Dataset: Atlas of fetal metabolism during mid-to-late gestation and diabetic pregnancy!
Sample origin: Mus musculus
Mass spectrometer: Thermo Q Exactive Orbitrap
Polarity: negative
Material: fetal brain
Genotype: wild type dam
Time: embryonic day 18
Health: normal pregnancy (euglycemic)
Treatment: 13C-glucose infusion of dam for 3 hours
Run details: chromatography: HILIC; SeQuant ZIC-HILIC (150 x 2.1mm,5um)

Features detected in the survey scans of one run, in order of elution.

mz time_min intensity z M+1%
320.1588 5.01 2.4e5 1 17
203.0803 5.07 6.8e6 1 11
124.9893 5.07 5.2e6 1 2
225.0623 5.07 4.0e5 1 12
414.1670 5.07 2.9e5 1 18
172.9557 5.17 3.5e5 - -
199.0354 5.23 2.9e6 1 5
103.0129 5.23 5.2e5 1 4
75.0069 5.23 3.9e5 - -
136.0382 5.23 2.5e5 1 8
191.0174 5.38 1.4e7 1 7
129.0172 5.38 6.6e6 1 5
383.0436 5.38 5.9e5 1 14
85.0276 5.38 3.0e5 - -
163.0590 5.43 1.5e6 1 7
242.0761 5.43 5.2e5 1 10
173.0545 5.43 3.0e5 1 11
151.0240 5.54 2.1e6 1 5
128.0695 5.54 4.5e5 1 9
152.9935 5.54 2.5e5 - -
116.0696 5.60 7.9e6 1 5
243.0601 5.60 2.4e6 1 10
317.0963 5.60 3.2e5 1 15
128.0696 5.65 7.1e5 1 6
168.0756 5.70 2.4e5 1 8
94.9786 5.76 1.6e6 - -
179.0539 5.76 6.1e5 - -
88.0385 5.86 2.3e5 - -
189.0018 5.91 6.8e5 1 6
294.9910 5.91 5.1e5 1 5
254.0132 5.91 4.2e5 1 7
131.0440 5.91 2.7e5 - -
114.0540 5.97 8.9e6 1 8
391.1513 5.97 9.8e5 1 18
202.0463 5.97 5.8e5 1 10
117.0172 5.97 4.7e5 1 5
300.0370 5.97 3.3e5 1 9
354.0802 5.97 2.8e5 1 15
170.9947 5.97 2.3e5 - -
180.0644 6.02 1.2e7 1 10
383.1194 6.02 1.9e6 1 17
372.0906 6.02 4.8e5 1 17
354.0290 6.02 4.3e5 1 12
348.0841 6.02 4.0e5 1 19
361.1376 6.02 2.9e5 1 19
135.0277 6.07 1.1e7 1 9
151.0589 6.07 5.2e5 1 8
139.0411 6.07 3.9e5 - -
138.0377 6.07 3.3e5 - -
295.0817 6.07 3.1e5 1 15
327.0542 6.12 8.7e5 1 17
164.0365 6.12 2.3e5 - -
341.1688 6.18 4.2e5 1 19
287.0498 6.23 3.7e6 1 12
111.0179 6.23 5.1e5 1 4
222.0961 6.28 1.6e6 1 8
101.0224 6.28 1.2e6 1 5
173.0909 6.28 9.8e5 1 7
163.0226 6.28 9.7e5 1 5
181.0266 6.28 3.7e5 1 5
167.0188 6.39 3.6e6 1 6
245.0410 6.39 2.6e6 1 7
335.0468 6.39 5.8e5 1 11
210.9990 6.39 3.9e5 1 9
303.0558 6.39 3.0e5 1 11
102.0540 6.44 3.2e5 - -
96.9678 6.49 4.4e6 1 1
359.0452 6.49 3.2e5 1 12
196.0723 6.49 2.5e5 - -
165.0382 6.55 1.1e6 1 6
270.9438 6.55 1.0e6 1 7
215.0306 6.55 8.8e5 1 19
320.0895 6.55 2.3e5 - -
347.1001 6.60 5.4e5 1 13
162.8369 6.60 5.0e5 - -
160.8398 6.60 4.9e5 - -
246.0550 6.60 4.8e5 1 9
208.9836 6.65 1.1e6 1 7
197.8057 6.65 7.7e5 - -
195.8087 6.65 5.6e5 - -
199.8028 6.65 3.6e5 - -
145.0120 6.71 9.0e5 1 5
226.9943 6.76 1.2e7 1 6
308.0963 6.76 2.5e6 1 14
217.0462 6.76 1.7e6 1 11
226.0102 6.76 9.4e5 1 8
242.0318 6.76 9.3e5 1 7
189.0018 6.76 7.5e5 1 6
189.0859 6.76 7.4e5 1 8
208.9324 6.76 5.5e5 - -
99.0068 6.76 4.5e5 1 5
176.0074 6.76 3.8e5 - -
290.0859 6.76 2.7e5 1 14
185.0102 6.76 2.6e5 - -
161.0069 6.76 2.4e5 - -
248.0518 6.76 2.3e5 - -
210.9294 6.76 2.2e5 - -
118.0489 6.81 1.6e7 1 4
157.0345 6.81 3.0e6 1 4
173.0069 6.81 1.1e6 1 6
